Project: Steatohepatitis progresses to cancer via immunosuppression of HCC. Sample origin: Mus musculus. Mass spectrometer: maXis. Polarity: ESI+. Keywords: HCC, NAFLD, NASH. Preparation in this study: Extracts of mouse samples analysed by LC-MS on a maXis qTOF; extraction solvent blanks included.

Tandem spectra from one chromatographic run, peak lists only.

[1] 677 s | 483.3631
483.368  100, 481.578  11, 481.360  10, 480.550  37, 480.503  9,
480.419  10, 434.740  10, 431.262  10, 324.269  15, 312.240  9

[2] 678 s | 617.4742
617.474  100, 615.574  7, 615.428  9, 614.457  7, 614.407  9,
609.428  8, 605.493  6, 587.930  9, 226.185  6, 168.073  7

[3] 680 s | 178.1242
178.125  100, 162.074  13, 162.016  10, 161.070  9, 153.941  9,
136.923  6, 120.086  7, 120.054  9, 119.053  7, 109.062  6

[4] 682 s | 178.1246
178.125  100, 161.069  7, 154.057  6, 153.939  13, 148.974  8,
128.960  6, 76.926  8, 74.908  6

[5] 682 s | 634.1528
634.152  100, 632.521  18, 631.407  16, 374.106  19, 373.098  16,
358.072  14, 356.069  26, 301.060  20, 225.065  21, 223.063  16

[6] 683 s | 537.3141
537.309  100, 535.258  4, 521.550  5, 479.236  5, 337.277  4,
299.317  4, 284.293  7, 281.968  5, 205.987  5, 159.119  4

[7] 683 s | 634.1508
634.148  100, 631.377  12, 374.099  39, 373.098  18, 358.072  12,
357.075  16, 301.059  20, 295.230  21, 287.008  21, 223.067  14

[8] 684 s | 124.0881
124.089  100, 115.964  4, 107.060  2, 80.052  4, 78.034  3

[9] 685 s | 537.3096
537.312  100, 534.560  4, 534.375  10, 514.020  4, 494.943  5,
453.095  4, 449.271  4, 339.184  5, 284.290  4, 253.255  4

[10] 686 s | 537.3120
537.310  100, 535.346  10, 473.349  7, 382.951  6, 315.939  7,
284.297  8, 253.090  7, 243.107  7, 137.061  6, 109.087  8

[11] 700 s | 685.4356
685.438  100, 683.491  6, 646.411  4, 619.500  7, 429.328  4,
301.079  4, 251.266  4, 184.895  5, 184.075  4, 143.089  4

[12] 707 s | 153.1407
153.139  100, 112.066  7, 110.063  7, 109.880  10, 96.080  7

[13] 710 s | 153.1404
153.140  100, 137.096  6, 136.086  6

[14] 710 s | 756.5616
756.563  100, 753.246  3, 619.613  3, 509.877  3, 293.946  4,
212.088  3, 195.006  3, 184.074  41, 166.062  4, 157.123  3

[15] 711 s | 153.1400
153.140  100, 124.044  11

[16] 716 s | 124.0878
124.088  100, 78.032  1

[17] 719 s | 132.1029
132.103  100, 87.098  3, 86.096  88

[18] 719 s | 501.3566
501.357  100, 499.771  13, 499.429  14, 499.300  21, 387.129  12,
320.872  13, 289.238  13, 259.114  13, 215.094  16, 176.124  14

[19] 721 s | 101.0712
101.072  100, 98.010  14

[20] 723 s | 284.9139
279.906  71, 261.898  100, 256.888  31, 233.904  53, 220.868  39,
215.896  31, 212.878  39, 192.878  37, 128.960  24, 80.948  33

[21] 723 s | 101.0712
101.071  100, 98.008  6

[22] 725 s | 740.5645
740.568  100, 738.559  6, 737.527  4, 579.512  3, 578.507  7,
366.304  3, 308.295  2, 306.281  7, 184.076  7, 144.067  2

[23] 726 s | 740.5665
740.568  100, 738.556  5, 721.569  3, 578.519  8, 528.357  6,
433.235  3, 306.283  8, 184.073  4, 173.136  4, 119.089  3

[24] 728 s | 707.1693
707.170  100, 447.122  11, 373.096  11, 372.100  15, 358.068  8,
357.068  10, 356.076  9, 287.017  18, 285.017  11, 224.066  11

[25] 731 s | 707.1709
707.174  100, 658.410  9, 431.087  12, 371.255  8, 371.107  9,
357.074  14, 355.069  9, 299.065  11, 285.007  10, 223.067  9

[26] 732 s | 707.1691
707.168  100, 380.252  19, 373.099  16, 371.098  15, 370.764  13,
357.066  15, 313.272  14, 282.050  19, 224.066  20, 191.005  15

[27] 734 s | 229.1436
229.142  100, 212.228  9, 191.976  8, 188.990  9, 188.906  9,
187.072  11, 186.987  9, 184.895  27, 162.915  10, 127.060  9

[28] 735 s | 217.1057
217.104  100, 203.109  8, 174.956  10, 172.110  9, 160.083  12,
151.946  9, 133.933  15, 80.951  6

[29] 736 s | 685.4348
685.433  100, 683.483  2, 682.449  2, 668.489  2, 644.045  3,
547.470  3, 279.928  2, 184.069  2, 160.055  2, 108.086  2

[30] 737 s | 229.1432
229.145  100, 211.120  9, 187.987  5, 184.884  10, 183.092  5,
181.983  6, 163.952  7, 163.060  5, 162.907  4, 111.122  8

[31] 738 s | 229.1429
229.144  100, 205.997  7, 204.996  4, 184.892  7, 181.975  9,
181.069  8, 170.085  9, 149.065  7, 127.089  10

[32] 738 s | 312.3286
312.330  100, 310.126  7, 308.903  5, 299.053  4, 274.960  5,
265.270  5, 254.117  5, 216.143  5, 183.082  4, 175.219  5

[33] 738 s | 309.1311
290.086  91, 269.177  73, 264.227  91, 263.252  91, 262.864  61,
248.954  61, 239.903  67, 140.906  67, 109.103  100, 107.089  79

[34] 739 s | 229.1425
229.145  100, 210.041  7, 188.122  9, 187.980  8, 186.985  9,
184.885  14, 181.979  10, 163.960  7, 145.957  8, 142.991  5

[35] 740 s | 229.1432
229.144  100, 220.830  8, 205.953  6, 203.094  6, 193.152  6,
186.989  7, 163.972  6, 159.938  6, 119.977  8, 115.966  7

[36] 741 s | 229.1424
229.144  100, 188.120  4, 186.982  8, 184.890  18, 182.893  4,
163.971  4, 163.005  6, 149.071  7, 139.077  8, 90.976  6

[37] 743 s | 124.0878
124.087  100, 122.072  1

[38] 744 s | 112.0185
109.018  95, 107.011  42, 106.015  65, 100.011  61, 97.009  100,
89.002  8, 88.004  53, 84.997  18

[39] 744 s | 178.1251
178.124  100, 137.112  13, 135.919  7, 133.024  10, 121.073  9,
120.084  9, 119.048  16, 91.057  7

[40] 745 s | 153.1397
153.141  100, 128.074  8, 125.084  4, 112.110  7, 112.088  19,
110.070  13

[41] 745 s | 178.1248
178.124  100, 150.131  5, 140.996  8, 135.068  5, 131.994  4,
119.049  8

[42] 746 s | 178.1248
178.126  100, 171.949  5, 161.109  8, 153.940  6, 137.925  7,
122.060  7, 119.050  26

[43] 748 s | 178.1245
178.125  100, 166.992  7, 166.967  5, 136.057  5, 135.096  5,
134.006  5, 119.049  24, 118.972  5, 93.043  4, 91.054  12

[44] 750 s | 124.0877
124.087  100, 83.061  1

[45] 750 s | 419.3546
419.357  54, 417.375  10, 377.230  8, 352.687  7, 204.035  8,
184.895  12, 164.988  8, 154.067  8, 153.055  100, 137.063  8

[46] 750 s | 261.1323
261.135  100, 231.899  10, 229.878  8, 206.117  9, 204.069  12,
191.158  9, 185.090  12, 177.115  11, 139.078  11, 115.961  11

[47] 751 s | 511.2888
509.552  27, 509.403  20, 509.271  11, 508.547  100, 443.318  39,
285.310  10, 256.277  11, 142.939  55, 133.021  13, 90.976  14

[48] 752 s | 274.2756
274.278  100, 256.914  11, 246.135  8, 231.126  8, 188.093  9,
147.065  10

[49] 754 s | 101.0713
101.072  100, 98.008  4

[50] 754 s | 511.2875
509.544  25, 509.490  11, 508.544  99, 508.418  21, 443.312  45,
226.257  11, 171.104  10, 160.949  11, 160.923  11, 142.941  100

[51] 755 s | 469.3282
469.328  100, 467.546  8, 467.424  4, 410.334  5, 410.307  4,
367.911  5, 286.822  5, 198.966  4, 159.116  4, 104.993  18

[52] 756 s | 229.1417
229.144  100, 222.988  6, 213.117  13, 191.147  5, 184.912  7,
184.887  6, 156.084  6, 146.962  7, 120.961  8, 119.977  11

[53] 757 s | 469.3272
469.326  100, 467.265  12, 466.536  12, 466.498  9, 466.239  10,
451.464  8, 425.354  9, 299.254  14, 284.818  14, 104.993  27

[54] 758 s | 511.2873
509.549  29, 509.515  18, 508.616  11, 508.546  52, 489.804  11,
443.314  26, 354.319  11, 142.938  100, 124.113  11, 104.992  11

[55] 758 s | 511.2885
511.291  18, 509.556  33, 508.545  92, 504.445  12, 469.339  10,
283.326  10, 256.269  15, 254.287  13, 142.943  100, 131.843  10

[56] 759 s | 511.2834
511.283  46, 509.547  77, 508.548  100, 508.487  18, 499.350  10,
440.967  12, 256.267  13, 255.286  10, 235.214  10, 142.940  92

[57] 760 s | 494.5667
494.563  100, 454.330  5, 453.334  13, 442.725  4, 374.383  5,
344.800  4, 233.081  5, 216.134  5, 158.965  5, 113.132  4

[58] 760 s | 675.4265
675.424  100, 673.549  9, 673.389  9, 672.499  14, 661.684  8,
537.331  8, 447.323  9, 369.352  8, 142.939  8, 119.090  8

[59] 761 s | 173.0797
173.077  100, 146.957  8, 131.066  10, 130.063  35, 102.088  14

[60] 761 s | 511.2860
509.547  39, 508.549  63, 339.290  9, 285.311  12, 256.263  13,
202.133  10, 195.009  11, 184.892  8, 142.939  100, 142.855  10

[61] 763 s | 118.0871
118.087  100, 111.637  12

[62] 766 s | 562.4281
562.427  100, 560.524  9, 559.514  19, 420.262  9, 392.227  10,
378.205  9, 308.134  20, 294.132  9, 294.107  15, 293.108  9

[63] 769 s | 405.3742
405.375  100, 403.350  12, 347.248  4, 346.255  5, 320.129  6,
270.977  5, 267.062  5, 253.144  6, 191.062  5, 111.042  4

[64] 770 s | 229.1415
229.142  100, 204.012  5, 190.100  6, 189.115  7, 186.981  6,
184.892  15, 163.004  5, 162.005  4, 145.954  4, 91.981  5

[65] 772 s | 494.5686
494.568  100, 454.344  4, 454.316  2, 453.336  16, 432.363  2,
264.061  2, 250.157  2, 188.044  2, 187.038  23, 145.098  2

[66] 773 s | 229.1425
229.140  100, 211.129  6, 201.136  6, 188.102  7, 183.979  9,
162.057  7, 149.069  10, 148.091  10, 119.976  7, 99.110  7

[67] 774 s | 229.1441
229.143  100, 196.083  6, 189.113  8, 186.975  4, 184.893  10,
182.080  6, 173.100  6, 148.082  4, 115.965  5, 91.981  7

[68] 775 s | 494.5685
494.567  100, 492.383  2, 454.339  10, 453.336  24, 216.140  1,
213.840  1, 201.119  1, 187.039  19, 158.967  3, 140.071  1

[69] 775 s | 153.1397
153.141  100, 110.074  4

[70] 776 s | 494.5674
494.567  100, 492.423  2, 478.493  2, 454.334  5, 453.333  21,
249.115  1, 233.898  1, 216.142  2, 212.229  1, 187.036  17

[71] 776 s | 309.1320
309.133  100, 307.175  20, 255.222  8, 253.110  11, 245.219  10,
240.910  11, 171.033  10, 145.993  10, 105.070  9, 90.975  8

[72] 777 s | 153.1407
153.139  100, 135.090  4, 135.067  6, 125.080  7, 124.080  8

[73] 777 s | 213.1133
213.115  100, 192.965  14, 173.097  5, 153.083  10, 142.997  7,
131.091  11, 130.090  29, 128.104  10

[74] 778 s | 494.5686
494.568  100, 454.332  3, 453.333  16, 339.057  2, 327.741  1,
243.294  2, 242.292  1, 205.037  1, 188.043  2, 187.040  4

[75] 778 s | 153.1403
153.141  100, 146.997  6, 111.094  6

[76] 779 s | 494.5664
494.568  100, 492.770  1, 454.335  3, 453.336  15, 394.671  1,
282.826  1, 242.851  2, 187.114  1, 187.038  11, 123.944  1

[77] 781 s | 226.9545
186.002  32, 185.217  37, 184.994  35, 184.026  34, 161.968  34,
158.967  90, 143.964  39, 126.968  23, 117.979  94, 90.977  100

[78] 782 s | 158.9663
158.965  10, 142.088  10, 90.977  100

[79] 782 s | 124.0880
124.088  100, 78.032  1

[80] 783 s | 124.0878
124.088  100, 78.032  1

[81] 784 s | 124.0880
124.088  100, 110.963  1, 96.078  1, 83.061  1

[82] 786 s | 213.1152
213.115  100, 196.112  10, 175.083  11, 146.975  9, 130.064  13

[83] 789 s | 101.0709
101.072  100, 89.002  8

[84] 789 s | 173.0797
173.081  100, 158.083  7, 134.087  7, 130.059  16

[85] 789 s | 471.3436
471.343  100, 468.489  3, 455.398  4, 426.201  4, 195.152  4,
162.103  3, 139.094  3, 134.029  6, 133.025  39, 119.007  3

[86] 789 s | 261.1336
261.136  100, 243.165  10, 180.118  10

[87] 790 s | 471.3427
471.341  100, 468.281  7, 420.167  3, 305.935  4, 176.083  4,
135.002  4, 133.025  24, 132.975  4, 119.013  4, 104.991  4

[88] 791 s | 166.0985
166.101  100, 148.094  13, 148.069  10, 125.030  4, 124.089  51

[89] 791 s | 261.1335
261.132  100, 235.106  5, 233.127  12, 225.103  9, 221.149  9,
203.104  6, 194.003  9, 170.995  10, 146.073  10, 134.075  9

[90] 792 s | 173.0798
173.082  100, 151.944  13, 133.920  9, 131.043  9

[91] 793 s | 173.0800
173.080  100, 133.929  6, 130.060  5, 128.107  4, 82.062  6

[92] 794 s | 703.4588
703.457  100, 701.605  4, 701.537  2, 700.503  4, 700.250  2,
670.518  2, 637.546  1, 577.531  1, 435.282  1, 396.921  2

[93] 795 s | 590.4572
590.460  100, 588.560  10, 588.400  8, 587.552  18, 587.414  9,
575.429  8, 574.430  19, 546.387  9, 511.279  6, 188.107  11

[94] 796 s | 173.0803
173.082  100, 133.929  10, 133.071  8, 130.064  12, 128.110  8

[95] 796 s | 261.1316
261.130  100, 259.274  7, 236.906  11, 223.055  9, 219.129  9,
194.013  11, 190.109  11, 164.106  8, 161.098  8, 90.971  10

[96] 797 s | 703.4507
703.456  100, 701.539  10, 701.450  5, 701.424  6, 701.357  4,
700.536  6, 700.502  5, 700.428  10, 699.595  4, 137.100  4

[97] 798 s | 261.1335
261.136  100, 243.890  18, 240.004  12, 233.914  17, 218.125  5,
215.889  9, 161.098  10, 134.999  12, 117.966  6, 90.983  10

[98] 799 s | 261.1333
261.136  100, 256.884  11, 238.003  5, 230.878  10, 190.096  13,
176.090  8, 135.101  10, 90.980  11

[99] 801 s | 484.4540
484.454  100, 482.409  6, 481.545  7, 467.419  8, 313.100  7,
239.177  7, 225.042  6, 161.134  7, 156.135  6, 89.060  6

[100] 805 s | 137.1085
137.108  100, 123.078  7, 121.049  7, 119.958  6, 80.949  8

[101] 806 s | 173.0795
173.080  100, 133.932  6, 130.061  15, 75.012  7

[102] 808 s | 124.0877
124.087  100, 83.059  1

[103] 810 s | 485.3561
485.359  100, 483.366  4, 420.389  5, 414.393  5, 397.313  5,
345.170  4, 226.954  7, 187.151  5, 133.025  25, 119.008  7

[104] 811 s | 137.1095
137.388  7, 137.110  100, 136.078  9

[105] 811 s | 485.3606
485.363  100, 441.176  4, 421.121  3, 412.339  3, 246.760  4,
236.927  3, 216.921  3, 133.028  3, 119.010  12, 111.046  3

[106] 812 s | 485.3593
485.361  100, 483.303  3, 413.285  2, 297.253  3, 231.090  3,
208.936  3, 163.118  2, 143.099  4, 133.027  8, 119.009  28

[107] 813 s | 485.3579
485.361  100, 483.423  2, 483.247  2, 467.411  2, 411.324  5,
256.916  2, 236.148  2, 147.038  2, 119.009  14, 97.101  2

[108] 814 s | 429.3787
429.376  100, 427.359  15, 427.305  24, 427.241  13, 362.968  9,
226.955  24, 205.127  11, 165.093  52, 164.086  14, 124.114  11

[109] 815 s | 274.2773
274.277  100, 231.150  11, 230.148  10, 205.022  13, 168.139  11,
162.111  16, 132.988  7, 107.965  6

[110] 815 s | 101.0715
101.110  5, 101.072  100, 100.079  11

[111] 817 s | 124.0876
124.087  100, 124.041  18, 123.965  5, 123.092  15, 123.058  2,
122.963  1

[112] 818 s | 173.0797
173.080  100, 133.069  6, 130.064  16, 86.100  11

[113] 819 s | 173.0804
173.079  100, 169.952  9, 156.138  7, 130.041  11, 113.033  5

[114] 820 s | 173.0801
173.079  100, 157.099  9, 156.081  10, 151.939  5, 133.932  6,
130.058  7, 89.070  7

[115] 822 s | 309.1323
309.131  100, 307.117  7, 243.960  8, 238.986  9, 191.085  9,
184.890  24, 123.037  10, 111.077  8

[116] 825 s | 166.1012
166.100  100, 150.098  10, 149.092  7, 148.096  8, 136.101  7,
125.086  14, 124.087  21, 109.080  7

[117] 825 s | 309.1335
309.132  100, 253.143  11, 251.213  10, 251.130  11, 243.112  10,
195.191  11, 95.050  12, 90.980  11, 84.045  11, 80.946  15

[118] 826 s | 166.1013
166.100  100, 154.199  11, 151.009  6, 148.114  6, 147.002  7,
125.092  11, 124.088  20, 120.086  8, 108.056  8, 80.949  8
